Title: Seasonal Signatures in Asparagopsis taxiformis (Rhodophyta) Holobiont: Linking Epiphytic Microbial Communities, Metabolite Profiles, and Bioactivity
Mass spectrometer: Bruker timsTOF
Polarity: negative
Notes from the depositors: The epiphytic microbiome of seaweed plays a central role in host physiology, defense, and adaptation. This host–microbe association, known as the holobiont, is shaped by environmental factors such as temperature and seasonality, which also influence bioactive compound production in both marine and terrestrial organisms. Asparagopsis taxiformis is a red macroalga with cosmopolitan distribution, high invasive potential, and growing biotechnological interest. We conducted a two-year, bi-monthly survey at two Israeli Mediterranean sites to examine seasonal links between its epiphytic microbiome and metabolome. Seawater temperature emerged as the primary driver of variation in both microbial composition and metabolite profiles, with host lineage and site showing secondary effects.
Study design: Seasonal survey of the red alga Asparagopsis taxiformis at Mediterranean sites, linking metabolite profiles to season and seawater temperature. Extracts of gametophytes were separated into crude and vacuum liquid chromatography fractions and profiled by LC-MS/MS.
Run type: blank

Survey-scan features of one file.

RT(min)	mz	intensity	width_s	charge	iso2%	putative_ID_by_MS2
5.98	503.8248	1.8e3	33	-	-
6.00	144.9756	1.2e4	113	-	-
6.00	372.8627	1.8e3	38	-	-
6.02	367.8830	4.3e3	106	-	-
6.02	523.8209	2.0e3	38	-	-
6.02	470.8391	1.9e3	87	-	-
6.03	166.9575	2.5e3	210	-	-
6.05	294.9041	1.8e4	146	-	-
6.05	381.8704	2.4e3	74	-	-
6.07	100.9858	1.1e4	113	-	-
6.07	311.8928	2.7e3	68	-	-
6.08	171.1394	6.2e3	8	-	-
6.08	245.1548	3.2e3	11	-	-
6.08	416.8996	2.3e3	130	-	-
6.10	308.1874	3.1e3	10	-	-
6.14	334.8966	2.3e4	139	-	-
6.14	209.1550	9.0e3	10	-	-
6.15	556.8036	2.0e3	43	-	-
6.17	506.8325	5.7e3	131	-	-
6.17	458.8287	2.4e3	126	-	-
6.19	204.9709	2.6e3	298	-	-
6.19	384.8765	2.2e3	38	-	-
6.20	416.8421	5.8e3	126	-	-
6.20	408.8558	2.7e3	95	-	-
6.20	269.2129	2.3e3	7	-	-
6.22	122.9676	1.1e4	226	-	-
6.24	206.1553	7.9e3	8	-	-
6.24	401.8707	2.2e3	118	-	-
6.26	562.8000	1.8e3	107	-	-
6.28	612.7971	4.8e3	118	-	-
6.28	220.1471	4.1e3	9	-	-
6.28	546.8252	2.8e3	127	-	-
6.28	253.1446	2.7e3	10	-	-
6.28	354.1925	2.0e3	5	-	-
6.31	235.1216	7.4e4	8	1	-
6.31	221.1548	4.5e4	8	1	-
6.31	292.1923	3.8e4	8	1	-	C17H26NO3-
6.31	352.2136	7.0e3	7	-	-
6.31	328.1685	4.9e3	7	-	-
6.31	207.1394	4.6e3	8	-	-
6.31	314.1740	2.5e3	5	-	-
6.33	246.9428	2.5e3	145	-	-
6.37	188.9395	3.3e4	230	-	-
6.38	312.9145	1.1e4	154	-	-
6.38	350.8706	5.7e3	139	-	-
6.38	223.0287	3.6e3	6	-	-
6.38	522.8067	2.4e3	139	-	-
6.38	290.1767	2.3e3	6	-	-
6.38	523.8210	1.9e3	19	-	-
6.38	239.0599	1.7e3	4	-	-
6.42	556.8000	1.7e3	47	-	-
6.43	400.8683	2.3e4	127	-	-
6.43	384.8765	2.1e3	61	-	-
6.43	540.8158	1.9e3	100	-	-
6.43	628.7709	1.8e3	114	-	-
6.45	244.9061	4.5e3	201	-	-
6.45	270.9428	2.8e3	196	-	-
6.47	184.9682	2.2e3	167	-	-
6.51	277.1846	3.9e4	12	1	5
6.51	317.1766	1.8e3	9	-	-
6.53	423.1413	1.9e3	8	-	-
6.53	529.1058	1.8e3	4	-	-
6.56	271.2281	3.5e3	9	-	-
6.62	440.8607	9.6e3	123	-	-
6.62	140.9783	5.1e3	204	-	-
6.63	228.9321	2.3e4	223	-	-
6.65	297.1530	1.1e4	9	1	-
6.65	456.8349	3.7e3	116	-	-
6.65	310.9352	2.7e3	201	-	-
6.69	265.1481	2.3e4	6	1	-
6.69	310.8780	4.9e3	145	-	-
6.71	473.2824	2.4e3	7	-	-
6.73	824.7246	2.1e3	116	-	-
6.76	291.2000	3.4e4	11	1	7
6.83	395.2440	3.6e3	5	-	-
6.85	368.8842	1.8e3	47	-	-
6.87	594.9634	7.9e3	6	-	-
6.91	311.1688	3.7e4	10	1	-
6.91	206.9501	1.6e4	221	-	-
6.92	425.8464	1.7e3	53	-	-
6.94	244.8749	1.8e3	66	-	-
6.98	309.1742	9.2e3	5	-	-
6.98	204.9134	5.2e3	163	-	-
7.00	305.2158	2.4e4	12	1	-
7.04	274.1813	1.9e4	7	1	-
7.04	199.1704	7.6e3	8	-	-
7.04	162.9602	5.4e3	149	-	-
7.09	353.1999	6.5e3	5	-	-
7.09	392.8565	2.4e3	160	-	-
7.11	272.1660	2.0e3	4	-	-
7.16	325.1846	4.3e4	10	1	6
7.16	397.2265	2.8e3	4	-	-
7.16	471.1408	1.7e3	8	-	-
7.22	293.1783	1.7e4	7	1	-
7.24	319.2314	8.3e3	11	1	-
7.24	235.1342	3.3e3	5	-	-
7.29	227.2018	9.0e3	8	-	-
7.34	352.8634	3.8e3	168	-	-
7.41	339.2001	3.5e4	10	1	7
7.41	225.1861	6.7e3	8	-	-
7.43	485.1572	1.7e3	8	-	-
7.47	653.3015	1.1e4	7	1	-
7.50	337.2056	7.8e3	6	-	-
7.50	449.3267	2.0e3	5	-	-
7.52	213.1858	4.5e3	7	-	-
7.63	381.2314	4.4e3	5	-	-
7.64	473.2827	2.9e4	6	1	-
7.66	297.2439	2.1e3	19	-	-
7.70	118.9518	2.8e3	121	-	-
7.71	425.2577	2.3e3	4	-	-
7.73	321.2110	7.6e3	5	-	-
7.83	263.1658	4.8e3	5	-	-
7.85	313.2749	3.8e3	7	-	-
7.87	239.2017	1.2e4	8	1	-
7.89	253.2174	1.7e4	8	1	-
7.89	233.1546	4.4e3	6	-	-
7.93	367.1641	1.8e3	23	-	-
7.99	205.1598	3.5e4	9	1	-
7.99	301.2174	9.7e3	8	1	-
7.99	180.9261	2.1e3	101	-	-
8.01	227.2017	1.1e5	7	1	-
8.03	641.1756	1.7e3	28	-	-
8.07	241.2173	1.4e4	8	1	-
8.07	286.8908	3.2e3	90	-	-
8.08	246.8983	3.6e3	126	-	-
8.14	250.1447	3.3e3	5	-	-
8.19	535.2116	2.9e3	62	1	-
8.19	575.2038	2.1e3	53	-	-
8.21	295.2642	7.1e3	13	1	-
8.21	443.1414	2.9e3	47	-	-
8.23	469.2387	4.0e3	72	-	-
8.31	205.1597	2.9e5	7	1	1
8.33	345.2829	1.7e3	48	-	-
8.35	253.2174	2.0e5	8	1	-
8.38	433.3331	2.5e3	8	-	-
8.44	429.2468	7.4e3	81	-	-
8.46	303.2328	4.2e3	9	-	-
8.46	511.2509	1.8e3	69	-	-
8.49	241.2174	1.4e5	7	1	-
8.49	489.2679	3.3e3	82	1	-
8.53	134.9731	2.7e3	70	-	-
8.56	353.3063	3.9e4	8	1	-	C22H41O3-
8.58	343.2676	3.7e3	46	-	-
8.58	156.9548	1.7e3	46	-	-
8.65	341.3062	4.3e3	7	-	-
8.67	368.3612	3.5e3	43	-	-
8.67	430.2492	2.6e3	64	-	-
8.67	327.1795	2.4e3	39	-	-
8.67	487.2040	1.7e3	32	-	-
8.70	279.2329	4.0e4	8	1	-
8.70	484.3052	1.0e4	6	-	-
8.70	365.2182	1.9e3	37	-	-
8.73	283.2643	1.6e4	12	1	-
8.76	305.1975	5.7e4	37	1	8
8.76	672.2927	4.1e3	41	-	-
8.78	267.2330	4.5e4	11	1	-
8.78	351.2904	2.1e4	8	1	-
8.78	367.3580	1.1e4	52	-	-
8.81	534.3022	8.8e3	7	-	-
8.81	481.3320	4.9e3	6	-	-
8.81	341.2698	4.4e3	6	-	-
8.81	496.2816	2.7e3	45	-	-
8.86	369.2805	3.8e3	63	-	-
8.86	640.3031	3.4e3	48	-	-
8.86	521.2191	2.5e3	55	-	-
8.88	476.2755	3.4e3	46	-	-
8.88	918.6220	2.1e3	37	-	-
8.88	517.2905	2.1e3	51	-	-
8.95	977.6410	6.5e3	37	-	-
8.95	917.6184	3.9e3	38	-	-
8.98	255.2331	1.7e6	7	1	2
8.98	585.5282	3.7e4	8	1	-
8.98	323.2207	6.1e3	8	-	-
8.98	295.2256	6.1e3	8	-	-
8.98	337.2362	5.0e3	8	-	-
8.98	729.6247	3.6e3	10	-	-
8.98	561.4370	3.5e3	8	-	-
8.98	313.1916	3.4e3	7	-	-
8.98	663.5045	2.9e3	8	-	-
8.98	411.2586	2.9e3	69	-	-
8.98	305.2486	2.4e3	14	-	-
9.01	467.2310	6.6e3	74	1	-
9.01	470.2614	2.0e3	53	-	-
9.01	347.2989	2.0e3	66	-	-
9.04	978.6437	3.9e3	36	1	-
9.04	953.5959	2.2e3	40	-	-
9.04	425.1849	2.1e3	29	-	-
9.07	393.3739	6.7e3	37	1	-
9.09	313.0787	9.0e3	9	-	-
9.09	165.0410	3.7e3	9	-	-
9.09	411.1695	2.2e3	29	-	-
9.09	239.0601	2.0e3	22	-	-
9.09	523.2163	1.9e3	44	-	-
9.12	688.3151	1.7e3	40	-	-
9.18	281.2489	2.8e5	10	1	-
9.18	611.5439	7.3e3	10	1	-
9.21	465.2239	3.8e3	76	-	-
9.21	626.2712	2.1e3	7	-	-
9.27	469.2870	4.7e3	50	1	-
9.29	695.3126	2.9e3	6	-	-
